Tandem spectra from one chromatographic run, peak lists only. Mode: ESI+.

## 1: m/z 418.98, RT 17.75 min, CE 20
-----
Mz 105.00 y 100
Mz 187.00 y 48
Mz 269.00 y 38
Mz 254.99 y 29
Mz 172.98 y 9
Mz 90.98 y 8
Mz 270.01 y 3
Mz 188.00 y 3
Mz 106.00 y 2
-----

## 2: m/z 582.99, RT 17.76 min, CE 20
-----
Mz 269.00 y 100
Mz 187.00 y 36
Mz 433.01 y 34
Mz 501.00 y 31
Mz 419.00 y 31
Mz 254.99 y 29
Mz 105.00 y 22
Mz 515.01 y 13
Mz 270.01 y 11
Mz 351.01 y 7
Mz 583.00 y 5
Mz 420.00 y 5
Mz 502.00 y 4
Mz 434.02 y 4
Mz 172.98 y 4
Mz 255.99 y 3
Mz 336.99 y 3
-----

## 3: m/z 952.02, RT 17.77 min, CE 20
-----
Mz 515.02 y 100
Mz 433.01 y 62
Mz 269.00 y 58
Mz 597.02 y 53
Mz 679.03 y 50
Mz 843.03 y 34
-----

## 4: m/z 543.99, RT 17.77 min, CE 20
-----
Mz 269.00 y 100
Mz 187.00 y 56
Mz 105.00 y 45
Mz 433.01 y 32
Mz 254.99 y 23
Mz 515.01 y 20
Mz 501.00 y 15
Mz 419.00 y 14
-----

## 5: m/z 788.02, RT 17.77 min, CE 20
-----
Mz 515.02 y 100
Mz 269.00 y 84
Mz 433.01 y 83
Mz 597.02 y 30
Mz 501.00 y 21
Mz 679.02 y 20
Mz 516.02 y 20
Mz 419.00 y 18
Mz 351.01 y 15
Mz 187.00 y 13
-----

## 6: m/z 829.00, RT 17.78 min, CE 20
-----
Mz 515.02 y 100
Mz 433.01 y 73
Mz 501.00 y 66
Mz 829.01 y 61
Mz 665.00 y 47
Mz 269.00 y 41
Mz 679.02 y 32
Mz 419.00 y 31
Mz 351.01 y 20
Mz 583.01 y 19
Mz 597.02 y 19
Mz 747.01 y 17
Mz 516.02 y 17
Mz 502.00 y 11
Mz 434.01 y 10
-----

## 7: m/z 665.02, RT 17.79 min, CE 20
-----
Mz 269.00 y 100
Mz 501.00 y 69
Mz 515.01 y 51
Mz 433.01 y 47
Mz 419.00 y 32
Mz 254.99 y 30
Mz 351.01 y 19
Mz 187.00 y 18
Mz 665.01 y 18
Mz 583.00 y 11
Mz 502.01 y 9
Mz 270.01 y 8
Mz 516.02 y 8
Mz 105.00 y 7
Mz 336.99 y 7
Mz 434.02 y 6
Mz 420.00 y 5
Mz 597.02 y 4
-----

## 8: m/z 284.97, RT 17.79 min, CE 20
-----
Mz 105.00 y 100
-----

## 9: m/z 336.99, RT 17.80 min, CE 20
-----
Mz 105.00 y 100
Mz 187.00 y 31
Mz 172.99 y 13
Mz 254.99 y 13
Mz 90.98 y 13
Mz 269.00 y 9
Mz 106.00 y 2
-----

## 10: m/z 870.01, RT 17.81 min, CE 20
-----
Mz 515.02 y 100
Mz 269.00 y 67
Mz 433.01 y 65
Mz 501.00 y 29
Mz 679.02 y 26
Mz 597.02 y 25
Mz 761.02 y 23
-----

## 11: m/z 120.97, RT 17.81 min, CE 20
-----
Mz 81.03 y 100
-----

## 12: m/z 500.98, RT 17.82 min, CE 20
-----
Mz 269.00 y 100
Mz 187.00 y 70
Mz 105.00 y 59
Mz 254.99 y 42
Mz 419.00 y 34
Mz 433.01 y 16
Mz 172.98 y 12
Mz 351.01 y 9
Mz 501.00 y 8
Mz 270.01 y 7
Mz 336.99 y 6
Mz 90.98 y 5
Mz 188.00 y 3
Mz 420.00 y 3
-----

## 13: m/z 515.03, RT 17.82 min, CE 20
-----
Mz 269.00 y 100
Mz 187.00 y 76
Mz 105.00 y 50
Mz 433.01 y 38
Mz 351.01 y 12
Mz 515.01 y 9
Mz 270.01 y 7
Mz 434.02 y 4
Mz 188.00 y 3
-----

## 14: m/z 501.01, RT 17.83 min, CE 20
-----
Mz 269.00 y 100
Mz 187.00 y 76
Mz 105.00 y 59
Mz 254.99 y 39
Mz 419.00 y 35
Mz 433.01 y 22
Mz 172.98 y 14
Mz 351.01 y 11
Mz 336.99 y 9
Mz 501.00 y 7
Mz 270.01 y 6
Mz 420.00 y 4
Mz 188.00 y 3
Mz 106.00 y 3
Mz 90.98 y 2
-----

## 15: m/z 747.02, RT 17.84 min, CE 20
-----
Mz 269.00 y 100
Mz 433.01 y 77
Mz 515.02 y 51
Mz 501.00 y 41
Mz 583.00 y 40
Mz 419.00 y 37
Mz 747.01 y 26
Mz 597.02 y 26
Mz 665.01 y 20
Mz 351.01 y 14
Mz 434.02 y 14
Mz 254.99 y 14
Mz 516.01 y 10
Mz 270.01 y 8
Mz 187.00 y 8
Mz 584.01 y 8
Mz 679.02 y 6
-----

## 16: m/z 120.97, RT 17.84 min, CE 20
-----
Mz 81.03 y 100
-----

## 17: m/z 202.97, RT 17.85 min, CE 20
-----
Mz 105.00 y 100
-----

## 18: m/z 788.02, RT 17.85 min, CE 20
-----
Mz 515.02 y 100
Mz 269.01 y 99
Mz 433.01 y 66
Mz 501.00 y 40
Mz 597.02 y 39
Mz 351.01 y 23
Mz 679.03 y 23
Mz 761.02 y 17
-----

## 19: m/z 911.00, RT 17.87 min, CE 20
-----
Mz 515.02 y 100
Mz 501.00 y 65
Mz 597.02 y 60
Mz 433.01 y 57
Mz 269.00 y 50
Mz 747.01 y 44
Mz 911.01 y 44
Mz 679.03 y 31
Mz 665.00 y 31
Mz 583.00 y 30
Mz 829.02 y 29
-----

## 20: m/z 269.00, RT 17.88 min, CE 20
-----
Mz 105.00 y 100
Mz 187.00 y 9
Mz 106.00 y 2
-----

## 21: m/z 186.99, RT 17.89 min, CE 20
-----
Mz 105.00 y 100
Mz 106.00 y 2
-----

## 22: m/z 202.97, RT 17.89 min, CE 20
-----
Mz 105.00 y 100
Mz 120.97 y 32
-----

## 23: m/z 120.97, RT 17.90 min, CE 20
-----
Mz 81.03 y 100
-----

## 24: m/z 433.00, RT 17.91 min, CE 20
-----
Mz 105.00 y 100
Mz 269.00 y 60
Mz 187.00 y 54
Mz 270.01 y 4
Mz 188.00 y 2
-----

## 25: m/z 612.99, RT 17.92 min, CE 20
-----
Mz 284.98 y 100
Mz 448.99 y 69
Mz 269.00 y 43
Mz 530.99 y 24
Mz 120.97 y 18
Mz 202.98 y 17
Mz 515.01 y 13
Mz 433.01 y 11
Mz 187.00 y 10
-----

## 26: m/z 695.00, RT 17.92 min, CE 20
-----
Mz 284.98 y 100
Mz 530.99 y 95
Mz 448.99 y 57
Mz 269.00 y 55
Mz 433.01 y 32
Mz 515.01 y 31
Mz 366.98 y 28
Mz 695.00 y 21
-----

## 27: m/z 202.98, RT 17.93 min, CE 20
-----
Mz 105.00 y 100
Mz 120.97 y 68
-----

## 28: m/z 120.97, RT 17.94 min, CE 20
-----
Mz 81.04 y 100
-----

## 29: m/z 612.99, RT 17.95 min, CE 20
-----
Mz 284.98 y 100
Mz 448.99 y 58
Mz 269.00 y 30
Mz 530.99 y 26
Mz 202.98 y 20
Mz 433.01 y 16
Mz 120.97 y 15
Mz 366.98 y 9
Mz 515.02 y 9
Mz 285.98 y 9
Mz 187.00 y 8
Mz 286.98 y 7
Mz 450.99 y 6
-----

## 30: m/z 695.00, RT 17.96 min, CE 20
-----
Mz 284.98 y 100
Mz 530.99 y 81
Mz 448.99 y 49
Mz 269.01 y 46
Mz 433.01 y 30
Mz 366.98 y 22
Mz 694.99 y 20
Mz 515.02 y 17
Mz 187.00 y 13
Mz 532.99 y 11
Mz 612.99 y 11
Mz 531.99 y 11
-----

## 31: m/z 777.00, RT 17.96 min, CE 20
-----
Mz 448.98 y 100
Mz 530.99 y 96
Mz 612.99 y 92
Mz 284.98 y 84
Mz 433.01 y 52
Mz 269.01 y 46
Mz 777.00 y 43
Mz 515.01 y 41
Mz 614.00 y 25
Mz 366.98 y 24
Mz 597.02 y 23
Mz 694.99 y 21
-----

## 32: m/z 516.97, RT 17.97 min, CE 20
-----
Mz 269.00 y 100
Mz 187.00 y 69
Mz 105.00 y 51
Mz 433.01 y 41
Mz 351.01 y 13
Mz 270.01 y 8
Mz 515.02 y 7
Mz 434.02 y 5
Mz 188.00 y 3
Mz 284.98 y 2
-----

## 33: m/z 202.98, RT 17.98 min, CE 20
-----
Mz 120.97 y 100
Mz 105.00 y 77
Mz 122.97 y 10
-----

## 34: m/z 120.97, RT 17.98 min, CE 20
-----
Mz 81.04 y 100
-----

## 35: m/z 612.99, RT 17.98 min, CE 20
-----
Mz 284.98 y 100
Mz 448.99 y 69
Mz 269.00 y 37
Mz 530.99 y 35
Mz 202.97 y 27
Mz 120.97 y 21
Mz 515.02 y 13
Mz 366.98 y 12
Mz 433.01 y 11
Mz 449.99 y 8
Mz 286.98 y 8
Mz 187.00 y 7
Mz 612.99 y 7
Mz 450.99 y 6
Mz 285.98 y 5
Mz 300.95 y 5
Mz 136.95 y 4
Mz 532.99 y 4
-----

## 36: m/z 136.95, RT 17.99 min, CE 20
-----
Mz 81.04 y 100
-----

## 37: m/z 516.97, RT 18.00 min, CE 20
-----
Mz 269.00 y 100
Mz 187.00 y 69
Mz 105.00 y 48
Mz 433.01 y 41
Mz 351.01 y 11
Mz 270.01 y 8
Mz 515.02 y 7
Mz 434.02 y 5
Mz 284.98 y 3
Mz 188.00 y 3
Mz 120.97 y 2
Mz 202.98 y 2
-----

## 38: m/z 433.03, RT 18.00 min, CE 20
-----
Mz 105.00 y 100
Mz 269.00 y 67
Mz 187.00 y 60
Mz 270.01 y 4
Mz 106.00 y 3
Mz 188.00 y 2
-----

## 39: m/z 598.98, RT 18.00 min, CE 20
-----
Mz 269.00 y 100
Mz 433.01 y 52
Mz 515.02 y 34
Mz 187.00 y 28
Mz 105.00 y 14
Mz 270.01 y 8
Mz 351.01 y 6
Mz 434.01 y 6
Mz 284.98 y 6
Mz 597.02 y 5
Mz 516.02 y 4
Mz 202.97 y 2
Mz 120.97 y 2
Mz 448.98 y 2
Mz 434.97 y 2
-----

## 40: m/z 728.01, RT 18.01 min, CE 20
-----
Mz 284.98 y 100
Mz 269.01 y 90
Mz 433.01 y 70
Mz 448.98 y 69
Mz 530.99 y 63
Mz 515.02 y 57
Mz 202.97 y 31
Mz 612.99 y 27
Mz 300.95 y 26
-----

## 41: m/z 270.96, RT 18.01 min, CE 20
-----
Mz 105.00 y 100
Mz 187.00 y 10
Mz 106.00 y 3
-----

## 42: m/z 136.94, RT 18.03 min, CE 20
-----
Mz 81.03 y 100
-----

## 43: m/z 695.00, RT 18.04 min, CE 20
-----
Mz 530.99 y 100
Mz 284.98 y 90
Mz 448.99 y 58
Mz 269.01 y 34
Mz 366.98 y 26
Mz 695.00 y 20
Mz 433.01 y 19
Mz 515.01 y 16
Mz 532.99 y 16
Mz 531.99 y 13
Mz 613.00 y 13
Mz 202.97 y 11
Mz 285.98 y 10
Mz 532.94 y 9
Mz 300.95 y 8
Mz 286.98 y 8
Mz 449.99 y 8
Mz 546.96 y 7
-----

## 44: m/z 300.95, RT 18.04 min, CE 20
-----
Mz 136.95 y 100
Mz 138.94 y 13
-----

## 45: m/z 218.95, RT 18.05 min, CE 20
-----
Mz 136.94 y 100
Mz 105.00 y 22
Mz 138.94 y 21
-----

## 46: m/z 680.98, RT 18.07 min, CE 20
-----
Mz 269.00 y 100
Mz 515.02 y 94
Mz 433.01 y 56
Mz 284.98 y 22
Mz 679.03 y 22
Mz 351.01 y 18
Mz 516.02 y 17
Mz 530.99 y 14
Mz 516.98 y 13
Mz 597.02 y 11
Mz 448.99 y 10
Mz 187.00 y 9
Mz 434.97 y 8
Mz 434.02 y 7
Mz 270.01 y 7
Mz 270.96 y 7
Mz 680.98 y 7
Mz 202.98 y 6
-----

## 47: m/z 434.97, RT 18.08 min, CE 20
-----
Mz 105.00 y 100
Mz 269.00 y 66
Mz 187.00 y 57
Mz 120.97 y 7
Mz 270.01 y 6
Mz 270.96 y 4
Mz 202.98 y 4
Mz 284.98 y 4
Mz 188.00 y 3
Mz 106.00 y 3
-----

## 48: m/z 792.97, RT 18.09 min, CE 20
-----
Mz 448.99 y 100
Mz 300.95 y 100
Mz 284.98 y 96
Mz 464.96 y 96
Mz 628.97 y 81
Mz 530.99 y 77
Mz 546.96 y 74
Mz 382.96 y 53
Mz 792.97 y 52
Mz 366.98 y 30
Mz 612.99 y 29
Mz 433.01 y 27
-----

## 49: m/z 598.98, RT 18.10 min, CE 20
-----
Mz 269.00 y 100
Mz 433.01 y 47
Mz 515.02 y 32
Mz 187.00 y 27
Mz 105.00 y 17
Mz 284.98 y 16
Mz 351.01 y 8
Mz 270.01 y 7
Mz 270.96 y 7
Mz 448.99 y 6
Mz 434.01 y 6
Mz 202.98 y 6
Mz 434.97 y 6
Mz 516.97 y 5
Mz 597.02 y 5
Mz 516.02 y 5
Mz 120.97 y 4
Mz 300.95 y 2
-----

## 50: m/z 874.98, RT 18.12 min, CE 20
-----
Mz 546.97 y 100
Mz 530.99 y 77
Mz 448.99 y 76
Mz 874.98 y 73
Mz 464.96 y 62
Mz 710.97 y 50
Mz 300.95 y 48
Mz 284.98 y 36
Mz 628.97 y 31
-----

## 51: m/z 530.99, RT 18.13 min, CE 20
-----
Mz 284.98 y 100
Mz 448.99 y 84
Mz 120.97 y 57
Mz 202.98 y 55
Mz 269.01 y 28
Mz 366.98 y 27
Mz 136.95 y 22
Mz 187.00 y 19
Mz 433.01 y 19
Mz 530.99 y 14
Mz 105.00 y 11
Mz 449.99 y 9
Mz 300.95 y 8
Mz 450.99 y 8
Mz 218.95 y 7
Mz 286.98 y 7
Mz 285.98 y 6
Mz 450.94 y 6
-----

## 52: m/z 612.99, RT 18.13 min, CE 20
-----
Mz 284.98 y 100
Mz 448.99 y 68
Mz 269.00 y 28
Mz 202.98 y 26
Mz 530.99 y 26
Mz 120.97 y 22
Mz 515.02 y 12
Mz 300.95 y 12
Mz 433.01 y 10
Mz 366.98 y 10
Mz 136.94 y 9
Mz 450.94 y 7
Mz 285.98 y 7
Mz 187.00 y 7
Mz 449.99 y 6
Mz 464.96 y 6
Mz 612.99 y 5
Mz 286.98 y 5
-----

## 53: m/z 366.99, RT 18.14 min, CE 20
-----
Mz 120.97 y 100
Mz 202.98 y 66
Mz 284.98 y 55
Mz 105.00 y 43
Mz 187.00 y 19
Mz 269.01 y 13
Mz 136.95 y 10
Mz 286.98 y 5
Mz 122.97 y 5
Mz 204.97 y 4
Mz 203.98 y 3
Mz 285.98 y 3
Mz 122.93 y 2
-----

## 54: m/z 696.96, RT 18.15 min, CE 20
-----
Mz 284.98 y 100
Mz 530.99 y 87
Mz 448.99 y 62
Mz 269.01 y 35
Mz 300.95 y 23
Mz 366.98 y 22
Mz 532.95 y 21
Mz 531.99 y 19
Mz 433.01 y 18
Mz 202.97 y 17
Mz 694.99 y 16
Mz 515.02 y 12
Mz 612.99 y 12
Mz 546.97 y 11
Mz 136.94 y 11
Mz 286.98 y 11
Mz 449.99 y 10
Mz 270.96 y 10
-----

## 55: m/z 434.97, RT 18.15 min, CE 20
-----
Mz 105.00 y 100
Mz 269.00 y 70
Mz 187.00 y 63
Mz 120.97 y 15
Mz 284.98 y 10
Mz 270.96 y 9
Mz 202.97 y 8
Mz 270.01 y 7
Mz 188.00 y 4
Mz 106.00 y 3
Mz 351.01 y 3
Mz 106.95 y 2
-----

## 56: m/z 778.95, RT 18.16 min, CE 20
-----
Mz 448.99 y 100
Mz 284.98 y 78
Mz 530.99 y 63
Mz 613.00 y 51
Mz 433.01 y 33
Mz 366.98 y 29
Mz 776.99 y 29
Mz 300.95 y 28
Mz 515.02 y 26
Mz 464.96 y 25
Mz 269.00 y 19
Mz 694.99 y 18
Mz 546.96 y 17
Mz 450.95 y 15
Mz 614.94 y 15
Mz 285.98 y 13
-----

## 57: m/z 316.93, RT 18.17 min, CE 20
-----
Mz 136.95 y 100
-----

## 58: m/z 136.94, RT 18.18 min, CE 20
-----
Mz 81.04 y 100
-----

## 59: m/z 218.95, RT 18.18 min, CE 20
-----
Mz 136.95 y 100
Mz 138.94 y 13
-----

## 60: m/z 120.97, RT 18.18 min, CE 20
-----
Mz 81.03 y 100
-----

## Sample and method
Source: Homo sapiens
Mass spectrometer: Bruker Impact II QqTOF
Study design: Serum metabolomics of adults with NAFLD-related cirrhosis, grouped as compensated or decompensated at baseline. The study asks whether serum metabolic signatures support gut microbial signatures of hepatic decompensation.
Sample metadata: material: serum; clinical group: compensated NAFLD-related cirrhosis; method: HILIC; SeQuant ZIC-pHILIC Column; Bruker Impact II QqTOF; chromatography: HILIC; SeQuant ZIC-pHILIC Column
Title: Cirrhosis-related metabolomics study
